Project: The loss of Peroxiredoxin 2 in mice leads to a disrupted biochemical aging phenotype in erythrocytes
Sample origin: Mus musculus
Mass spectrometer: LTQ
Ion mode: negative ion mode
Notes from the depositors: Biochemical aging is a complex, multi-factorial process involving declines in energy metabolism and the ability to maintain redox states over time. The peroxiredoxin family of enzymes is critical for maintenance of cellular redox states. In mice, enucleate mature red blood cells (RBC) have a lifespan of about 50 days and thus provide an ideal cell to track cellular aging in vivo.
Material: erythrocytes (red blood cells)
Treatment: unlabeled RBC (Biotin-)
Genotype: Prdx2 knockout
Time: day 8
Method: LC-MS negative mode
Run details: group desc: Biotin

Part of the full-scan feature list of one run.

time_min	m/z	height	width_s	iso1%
1.97	229.0	3.3e3	13	-
1.97	246.1	1.7e3	7	-
1.98	178.1	1.3e4	2	-
1.98	528.8	1.8e3	3	52
1.98	251.1	1.2e3	4	-
1.99	246.6	1.9e3	3	-
1.99	193.1	1.8e3	5	-
1.99	330.5	1.4e3	10	-
2.00	160.3	1.5e3	9	-
2.00	244.3	1.2e3	11	-
2.00	334.6	1.1e3	4	-
2.00	363.3	1.1e3	4	-
2.01	267.1	1.6e3	4	-
2.01	280.4	1.5e3	7	-
2.01	258.9	1.2e3	10	-
2.02	205.1	5.4e3	2	-
2.02	297.2	2.5e3	2	-
2.03	244.9	1.8e3	13	-
2.03	274.9	1.2e3	2	-
2.04	444.1	2.7e3	2	-
2.04	445.2	1.4e3	3	-
2.04	270.3	1.3e3	4	-
2.05	328.3	1.0e3	5	-
2.06	402.1	1.4e3	3	-
2.06	311.2	1.1e3	2	-
2.06	194.1	1.0e3	7	-
2.06	231.1	2.1e3	3	-
2.06	261.1	1.5e3	8	-
2.06	486.9	1.1e3	3	-
2.06	350.1	1.0e3	7	-
2.07	427.1	2.3e3	2	-
2.07	465.1	1.9e3	4	-
2.07	300.3	1.0e3	3	-
2.08	443.0	1.1e4	2	-
2.08	138.1	5.5e3	4	-
2.08	312.5	1.0e3	13	-
2.09	250.9	1.3e3	6	-
2.09	314.6	9.4e2	7	-
2.11	222.0	2.1e3	5	-
2.11	758.2	1.1e3	4	-
2.12	242.2	1.5e3	6	-
2.13	485.3	1.6e3	2	-
2.13	293.1	9.8e2	10	-
2.13	670.2	1.1e3	5	-
2.14	261.4	1.7e3	3	-
2.15	835.1	3.5e3	2	-
2.15	244.2	2.2e3	2	-
2.15	452.6	2.0e3	2	-
2.15	624.2	1.9e3	3	-
2.15	455.3	1.8e3	2	32
2.15	834.4	1.5e3	3	-
2.15	307.4	1.3e3	2	-
2.15	240.4	1.3e3	3	-
2.15	308.0	1.0e3	4	-
2.15	343.2	9.8e2	2	-
2.16	624.9	1.2e4	2	-
2.16	439.3	6.8e3	4	34
2.16	623.8	6.5e3	3	-
2.16	291.9	4.4e3	5	-
2.16	647.6	2.7e3	5	-
2.16	306.1	1.5e3	4	-
2.16	477.1	1.4e3	4	-
2.16	479.0	1.2e3	3	-
2.16	461.4	1.2e3	2	-
2.16	262.3	1.1e3	6	-
2.16	269.2	6.0e3	3	-
2.16	339.3	5.1e3	2	18
2.16	206.3	5.0e3	4	-
2.16	648.4	1.9e3	3	35
2.16	427.2	1.6e3	2	40
2.16	330.8	1.2e3	3	-
2.17	438.3	1.3e3	4	-
2.17	646.7	1.2e3	4	-
2.18	203.2	4.3e3	2	-
2.19	246.2	2.1e3	18	-
2.19	228.3	2.1e3	3	-
2.20	247.0	1.1e3	4	-
2.20	338.8	1.0e3	4	-
2.21	230.1	1.8e3	12	-
2.22	417.2	3.0e3	2	41
2.23	381.1	1.4e3	2	34
2.23	234.0	9.8e2	2	-
2.24	192.1	1.2e4	2	19
2.24	275.0	1.4e3	6	-
2.25	784.2	4.2e3	1	38
2.25	191.1	3.5e3	2	-
2.25	252.2	1.2e3	4	-
2.26	280.2	1.0e3	7	-
2.28	144.3	3.0e3	4	-
2.28	529.3	1.0e3	2	-
2.28	120.4	3.4e3	6	-
2.28	326.3	9.7e2	2	-
2.30	418.4	1.3e3	2	-
2.30	322.9	9.4e2	4	-
2.31	417.3	1.5e3	2	-
2.31	242.3	1.1e3	12	-
2.34	391.1	1.9e3	2	39
2.34	312.4	1.5e3	5	-
2.34	328.5	1.2e3	12	-
2.35	338.5	1.1e3	11	-
2.35	252.2	1.0e3	5	-
2.36	383.2	6.1e3	2	20
2.36	286.4	1.2e3	6	-
2.38	217.1	1.2e3	11	-
2.38	351.1	9.6e2	3	-
2.39	280.6	1.4e3	3	-
2.40	272.9	1.2e3	4	-
2.40	247.0	1.0e3	8	-
2.40	302.6	9.6e2	10	-
2.40	268.3	9.3e2	2	-
2.41	246.5	2.5e3	6	-
2.41	295.2	2.1e3	2	-
2.42	144.4	4.1e3	5	-
2.43	316.9	2.3e3	5	-
2.43	328.9	1.4e3	8	-
2.43	476.2	1.3e3	3	49
2.44	156.5	2.3e3	6	-
2.45	206.1	4.6e3	2	-
2.45	238.1	2.4e3	2	-
2.45	274.1	1.2e3	3	-
2.45	314.7	1.0e3	7	-
2.47	558.8	3.6e3	3	31
2.47	417.3	2.0e3	3	42
2.47	559.8	1.4e3	4	-
2.47	560.9	1.4e3	2	-
2.48	252.5	9.5e2	6	-
2.48	358.1	1.5e3	2	-
2.50	126.2	1.0e4	2	-
2.50	272.2	1.4e3	5	-
2.50	328.1	1.2e3	6	-
2.52	275.0	9.9e2	16	-
2.52	293.2	1.0e3	9	-
2.53	427.2	5.6e3	3	18
2.53	216.1	1.2e3	3	-
2.53	237.2	1.0e3	4	-
2.54	148.2	3.8e3	5	-
2.54	237.0	1.5e3	8	-
2.54	418.3	1.2e3	2	-
2.55	245.1	9.5e2	6	-
2.57	250.7	2.6e3	6	-
2.58	120.4	4.2e3	4	-
2.59	401.1	1.3e3	3	-
2.59	222.2	1.2e3	19	-
2.60	356.9	3.8e3	3	30
2.60	280.6	1.9e3	5	-
2.60	250.2	1.4e3	10	-
2.61	439.2	1.1e3	3	-
2.62	170.2	2.5e3	4	-
2.63	329.2	1.4e3	3	-
2.63	345.2	1.0e3	2	-
2.64	330.5	1.4e3	13	-
2.65	266.6	1.6e3	7	-
2.65	258.9	1.3e3	4	-
2.65	272.9	1.1e3	2	-
2.66	194.2	2.3e3	4	-
2.66	316.5	1.7e3	15	-
2.66	328.6	1.6e3	10	-
2.66	236.1	1.3e3	3	-
2.67	225.1	2.1e3	3	-
2.67	286.4	1.8e3	3	-
2.67	244.3	1.7e3	3	-
2.67	372.8	1.5e3	10	-
2.68	286.8	2.7e3	3	23
2.68	329.6	1.2e3	11	-
2.68	471.3	5.1e3	2	32
2.68	250.7	3.3e3	17	-
2.68	168.1	1.6e3	12	-
2.68	418.3	1.1e3	11	-
2.69	417.3	1.5e3	6	-
2.69	326.4	1.0e3	4	-
2.71	216.2	9.6e2	8	-
2.71	448.3	9.4e2	4	-
2.71	452.8	9.4e2	3	-
2.71	187.1	5.7e3	3	-
2.71	237.1	1.5e3	4	-
2.71	252.0	1.1e3	3	-
2.71	248.3	1.1e3	4	-
2.72	106.5	1.3e4	4	-
2.72	367.1	2.0e3	5	-
2.72	416.8	1.0e3	3	-
2.72	350.3	9.9e2	6	-
2.72	516.9	9.4e2	5	-
2.73	333.6	1.8e3	14	-
2.73	460.1	1.8e3	6	-
2.74	120.4	3.4e3	8	-
2.74	461.2	1.1e3	4	-
2.74	315.1	9.6e2	7	-
2.75	368.2	1.1e3	2	-
2.75	203.1	3.3e3	4	-
2.75	238.1	2.9e3	2	-
2.75	508.0	1.0e3	2	50
2.76	246.2	1.9e3	14	-
2.76	374.0	1.7e3	2	26
2.76	204.1	1.2e3	4	-
2.77	228.3	2.4e3	6	-
2.77	300.9	1.6e3	10	-
2.77	482.4	1.0e3	6	-
2.78	177.1	4.2e3	4	-
2.78	334.6	2.1e3	16	-
2.78	178.1	1.1e4	2	-
